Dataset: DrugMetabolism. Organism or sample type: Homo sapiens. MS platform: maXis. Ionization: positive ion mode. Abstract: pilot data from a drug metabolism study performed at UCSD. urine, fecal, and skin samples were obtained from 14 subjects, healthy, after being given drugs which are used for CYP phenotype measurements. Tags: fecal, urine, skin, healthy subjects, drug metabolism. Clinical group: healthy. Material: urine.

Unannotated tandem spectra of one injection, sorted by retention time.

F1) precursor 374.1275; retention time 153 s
84.0754(131)
102.0863(415)
126.0162(91)
131.0439(152)
149.0546(165)
167.0852(85)
173.0942(79)
197.1102(116)
216.0762(88)
233.1595(85)
261.1796(85)
261.2021(238)
273.0469(88)
294.0778(82)
294.1695(799)
295.1676(219)
364.1085(113)
374.1257(1000)

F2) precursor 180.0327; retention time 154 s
96.0380(69)
105.0288(34)
107.0691(31)
122.0561(78)
123.0762(56)
136.0672(49)
137.0184(38)
139.0604(40)
149.0544(42)
150.0500(138)
153.0841(36)
157.0363(62)
157.9749(60)
163.0467(65)
165.0091(281)
168.0629(114)
180.0334(1000)

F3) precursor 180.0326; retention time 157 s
107.0728(68)
121.0638(107)
135.0767(102)
136.0422(65)
137.0780(45)
152.0139(76)
156.0217(76)
163.0784(212)
164.0722(90)
165.0080(158)
167.0167(65)
180.0330(1000)

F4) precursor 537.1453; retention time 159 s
151.0709(70)
164.9254(70)
190.1028(75)
221.0801(128)
269.1491(96)
273.0558(184)
287.2008(75)
298.1195(1000)
299.1249(201)
313.1480(315)
314.1479(107)
362.1141(179)
433.2110(75)
439.1097(72)
442.2079(99)
475.2802(75)
502.1917(80)
537.1395(797)

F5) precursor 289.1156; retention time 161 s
133.0637(43)
137.0047(34)
145.0940(42)
153.0901(40)
189.0526(34)
195.0546(45)
201.1015(113)
202.0802(40)
202.1055(28)
207.0575(37)
237.1452(30)
251.1286(45)
271.0246(46)
271.2074(36)
287.1030(33)
287.1313(36)
287.2028(48)
289.1143(1000)

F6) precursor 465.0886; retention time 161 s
215.1030(216)
266.0868(270)
267.0942(144)
282.0852(277)
286.1998(92)
293.1715(79)
295.0925(710)
296.1010(236)
299.0902(116)
312.0957(85)
313.1054(1000)
314.1102(252)
326.0584(363)
344.0688(748)
346.0676(133)
462.2413(386)
463.2479(110)
465.0884(854)

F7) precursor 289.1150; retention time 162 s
128.1096(53)
128.9543(50)
189.0569(84)
189.9762(84)
191.1096(64)
208.9920(64)
210.0091(56)
214.0334(81)
217.0368(81)
225.0695(56)
233.1132(64)
248.0300(72)
253.1236(81)
262.1380(59)
272.1164(89)
287.1417(159)
287.2018(103)
289.1169(1000)

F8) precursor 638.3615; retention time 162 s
233.0954(132)
285.1440(138)
303.1616(235)
313.1562(199)
330.0957(141)
331.1263(190)
331.1597(206)
332.1311(148)
333.1455(351)
465.7354(170)
515.2714(206)
543.3299(273)
562.0132(174)
575.1789(215)
576.1866(145)
577.2006(135)
629.3414(180)
638.3595(1000)

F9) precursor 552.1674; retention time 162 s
149.0754(68)
152.0867(240)
182.0610(42)
228.0345(76)
269.1404(49)
282.1525(65)
285.1413(511)
286.1450(122)
289.1168(47)
299.1211(48)
299.1581(100)
300.1656(626)
301.1679(179)
331.1347(49)
358.0843(58)
376.1866(50)
550.1162(55)
552.1665(1000)

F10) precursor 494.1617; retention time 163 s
123.0419(42)
149.0821(72)
152.0885(352)
182.0602(83)
269.1523(30)
281.1403(39)
285.1417(463)
286.1466(75)
287.1448(40)
299.1549(32)
300.1648(1000)
301.1706(113)
301.1872(115)
302.1447(63)
319.1859(30)
331.1360(55)
494.1595(773)

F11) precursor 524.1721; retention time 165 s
149.0805(22)
152.0872(109)
182.0626(35)
255.1348(20)
282.1544(26)
284.1363(28)
285.1429(340)
286.1455(74)
299.1580(54)
300.1654(532)
301.1679(142)
302.1718(30)
331.1337(17)
465.1089(39)
521.1113(17)
522.1243(23)
524.1719(1000)

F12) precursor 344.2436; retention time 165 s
85.0241(40)
86.0890(63)
131.0395(49)
147.1155(65)
157.0467(41)
163.0748(94)
181.0046(45)
183.1139(124)
211.0953(52)
245.0659(50)
252.0699(49)
268.1594(70)
283.9634(41)
297.1933(48)
322.0737(46)
331.0982(60)
342.2276(413)
344.2425(1000)

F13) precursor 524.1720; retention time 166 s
149.0821(68)
152.0871(108)
202.0501(77)
285.1413(319)
286.1471(122)
298.1145(104)
299.1606(186)
300.1619(484)
301.1699(238)
302.1599(83)
313.1374(97)
331.1289(79)
347.1292(68)
351.2633(68)
435.1102(161)
477.1606(101)
480.0709(89)
524.1729(1000)

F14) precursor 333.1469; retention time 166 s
83.0823(80)
105.0272(114)
130.0657(55)
149.0562(1000)
150.0619(139)
150.0902(155)
151.0940(66)
152.0881(116)
155.1115(68)
164.0518(57)
168.1010(127)
182.0605(250)
281.1167(59)
291.0122(64)
296.1856(75)
300.1642(66)
331.1191(125)
333.1459(687)

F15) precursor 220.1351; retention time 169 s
97.0943(72)
113.0190(50)
125.0923(406)
136.9165(55)
143.1033(102)
144.1085(63)
173.1008(98)
183.1158(35)
191.1062(44)
192.9891(46)
203.0304(41)
203.0715(39)
203.1096(1000)
204.1095(81)
205.1055(68)
220.1359(70)

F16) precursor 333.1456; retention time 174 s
120.0755(47)
136.0729(20)
149.0568(41)
150.0877(117)
151.0965(60)
152.0869(147)
153.0899(12)
166.0280(19)
168.1000(42)
182.0609(388)
183.0626(44)
184.0589(21)
299.1573(28)
300.1655(89)
301.1680(16)
333.1456(1000)

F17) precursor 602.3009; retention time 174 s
126.0501(59)
133.0981(35)
138.0484(169)
144.0639(52)
168.0640(163)
186.0743(214)
204.0853(1000)
205.0888(67)
222.0918(89)
283.2405(117)
331.2278(39)

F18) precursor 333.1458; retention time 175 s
120.0760(7)
149.0562(30)
150.0884(43)
151.0951(20)
152.0869(56)
168.0994(15)
182.0612(150)
183.0643(15)
184.0584(6)
299.1572(9)
300.1662(45)
301.1689(8)
331.2260(8)
333.1458(1000)

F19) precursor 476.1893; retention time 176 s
159.0966(44)
170.0902(36)
177.0865(42)
266.1783(38)
280.1375(44)
281.3358(37)
284.1891(41)
299.1746(63)
300.1558(504)
301.1565(112)
303.1906(72)
308.9782(48)
324.0882(72)
354.0332(41)
387.0121(45)
428.1436(63)
474.1499(46)
476.1880(1000)

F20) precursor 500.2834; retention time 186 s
171.1310(116)
189.1234(116)
213.1708(130)
239.0208(106)
241.2001(136)
253.1720(130)
253.1970(283)
269.2069(123)
271.2046(1000)
272.1997(102)
287.1977(123)
289.2095(126)
307.2347(99)
324.1519(143)
326.1371(130)
385.1788(102)
447.2404(249)
451.0813(119)

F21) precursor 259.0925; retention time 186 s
84.9538(65)
107.0406(40)
153.0867(47)
159.1150(52)
180.0736(80)
195.9334(57)
197.0399(65)
199.1623(57)
201.1344(42)
217.0032(55)
225.1175(60)
246.0920(177)
257.2677(45)
259.0934(1000)

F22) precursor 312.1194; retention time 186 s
85.0226(284)
121.0963(109)
149.0542(38)
149.0943(45)
251.1244(130)
252.1298(78)
271.0896(53)
277.1505(67)
310.2006(1000)
312.1189(632)

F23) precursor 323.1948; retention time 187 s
214.1189(30)
227.1409(81)
230.1000(35)
240.9396(31)
249.1678(38)
254.0956(35)
261.1863(30)
270.1113(30)
274.1978(35)
282.0948(34)
282.9209(30)
287.2162(69)
291.1346(35)
300.1223(39)
306.1360(38)
319.0524(31)
321.1714(59)
323.1955(1000)

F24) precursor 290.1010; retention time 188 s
115.0260(32)
144.0915(30)
155.0671(30)
171.0330(30)
201.0518(1000)
202.0535(159)
229.0834(30)
230.1343(31)
271.1957(37)
288.1929(223)
288.2123(164)
290.1002(98)

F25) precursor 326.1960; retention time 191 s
85.0229(138)
149.0585(20)
165.0869(89)
183.0999(369)
184.0703(17)
184.1014(42)
229.9689(18)
233.1569(26)
236.0394(19)
242.0888(20)
264.3095(26)
267.1220(333)
268.1216(72)
285.0031(17)
293.1233(19)
303.0002(19)
324.0908(26)
326.1946(1000)

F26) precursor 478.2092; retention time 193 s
164.1010(46)
249.1843(42)
279.1224(34)
300.1595(102)
302.1743(1000)
303.1793(183)
304.1908(197)
478.2087(98)

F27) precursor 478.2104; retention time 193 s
112.0726(31)
117.0704(44)
175.1448(32)
195.1283(31)
217.1360(35)
249.1817(44)
285.1984(35)
300.1610(141)
301.1615(58)
302.1736(1000)
303.1790(234)
304.1909(285)
311.0454(35)
329.9165(37)
337.1012(35)
356.9068(36)
362.2021(40)
434.2148(35)

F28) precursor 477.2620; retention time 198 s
133.0492(128)
146.0995(53)
184.0501(80)
229.2312(68)
272.9404(64)
284.2048(79)
285.1952(90)
299.2213(79)
301.1605(51)
301.2006(51)
306.2044(99)
310.1811(82)
327.2026(223)
328.1761(60)
345.2168(1000)
346.2207(168)
406.9862(57)
477.2587(163)

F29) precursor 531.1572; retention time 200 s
141.0193(109)
159.0290(123)
165.1250(92)
174.9802(116)
199.0193(157)
203.1318(133)
248.1176(133)
299.2375(570)
300.2396(96)
318.2546(113)
322.2741(181)
338.1124(96)
340.2805(102)
357.2584(113)
373.2375(174)
384.9218(99)
443.1390(130)
531.1597(1000)

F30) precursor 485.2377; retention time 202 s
97.0221(48)
160.1206(53)
215.1707(40)
258.2246(50)
269.2122(59)
271.2080(156)
272.2123(40)
288.1982(40)
306.1801(67)
307.1847(67)
307.2234(84)
309.2031(1000)
310.2212(97)
327.1299(42)
368.1430(44)
368.1750(42)
389.9153(50)
485.2362(556)
